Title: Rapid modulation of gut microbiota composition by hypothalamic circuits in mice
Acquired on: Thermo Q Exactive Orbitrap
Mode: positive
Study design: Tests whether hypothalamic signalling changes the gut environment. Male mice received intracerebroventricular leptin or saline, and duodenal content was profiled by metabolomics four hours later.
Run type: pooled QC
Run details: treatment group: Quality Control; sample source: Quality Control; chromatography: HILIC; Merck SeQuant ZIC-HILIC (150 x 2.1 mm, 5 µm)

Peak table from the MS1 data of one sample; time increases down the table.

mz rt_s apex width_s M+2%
138.091 474 5.7e5 16 -
268.104 474 3.4e5 56 -
122.027 474 3.2e5 59 -
427.291 474 3.0e5 13 -
264.146 474 2.6e5 23 -
542.355 474 2.3e5 16 -
290.196 474 1.7e5 13 -
109.076 474 1.6e5 13 -
86.096 474 1.4e5 23 -
138.055 474 1.4e5 33 -
150.058 474 1.3e5 43 -
131.533 474 1.3e5 36 -
432.280 474 8.4e4 68 -
85.076 474 7.4e4 29 -
181.988 474 6.2e4 56 -
102.091 477 1.7e6 36 -
316.175 477 1.7e6 16 -
90.091 477 1.6e6 13 -
401.275 477 1.6e6 13 -
88.076 477 1.5e6 33 -
206.045 477 1.3e6 13 -
182.985 477 1.0e6 20 -
108.068 477 6.0e5 144 -
88.039 477 4.7e5 59 -
141.113 477 4.6e5 36 -
122.096 477 4.2e5 49 -
425.275 477 4.1e5 13 -
350.207 477 4.0e5 36 -
88.112 477 3.6e5 59 -
120.081 477 3.6e5 20 -
70.065 477 3.5e5 23 -
64.016 477 3.5e5 36 -
105.042 477 2.7e5 33 -
79.990 477 1.8e5 49 -
185.128 477 1.7e5 26 -
486.328 477 1.6e5 13 -
83.066 477 1.6e5 26 -
145.133 477 1.2e5 13 -
115.087 477 1.1e5 36 -
184.985 477 1.1e5 13 -
147.076 477 8.9e4 23 -
112.076 477 8.8e4 56 -
111.055 477 8.7e4 56 -
127.087 477 7.8e4 59 -
113.071 477 7.5e4 52 -
124.087 477 7.2e4 16 -
532.313 477 6.5e4 33 -
141.958 477 5.4e4 13 -
86.023 477 4.3e4 16 -
512.344 480 1.2e6 13 -
146.117 480 9.4e5 16 -
167.093 480 6.2e5 10 -
124.076 480 4.3e5 10 -
445.302 480 4.2e5 16 -
433.246 480 3.9e5 16 -
472.313 480 1.8e5 13 -
224.012 480 1.7e5 20 -
82.042 480 1.7e5 62 -
174.127 480 1.4e5 65 -
408.310 480 8.8e4 16 -
354.336 480 8.4e4 17 -
180.990 480 8.2e4 23 -
138.995 480 7.6e4 13 -
83.046 480 4.5e4 36 -
334.179 484 4.5e5 13 -
792.588 484 4.5e5 14 -
83.080 484 3.7e5 36 -
408.249 484 2.6e5 16 -
106.052 484 8.7e4 17 -
83.072 484 6.6e4 53 -
413.275 487 9.4e5 14 -
346.233 487 8.2e5 14 -
794.604 487 5.1e5 14 -
820.618 487 8.4e4 14 -
387.259 491 8.1e5 14 -
76.076 491 5.0e5 10 -
768.552 491 3.9e5 17 -
431.286 491 1.4e5 20 -
140.082 491 9.2e4 27 -
768.588 494 1.3e6 10 -
217.154 494 1.0e6 10 -
399.259 494 8.0e5 26 -
116.107 494 4.4e5 14 -
796.619 494 3.2e5 10 -
144.081 497 1.2e6 10 -
87.510 497 5.1e5 13 -
380.217 497 7.0e4 27 -
175.110 501 1.4e6 13 -
772.584 501 1.3e6 17 23
207.113 501 1.3e6 10 -
167.083 501 7.3e5 13 -
735.572 504 1.7e6 10 -
215.139 504 1.4e6 16 -
336.191 504 8.5e5 13 -
800.615 504 6.9e5 23 -
744.589 504 6.4e5 13 -
87.398 504 4.1e5 19 -
890.702 504 3.7e5 10 -
815.632 504 1.9e5 19 -
104.101 507 1.4e6 16 -
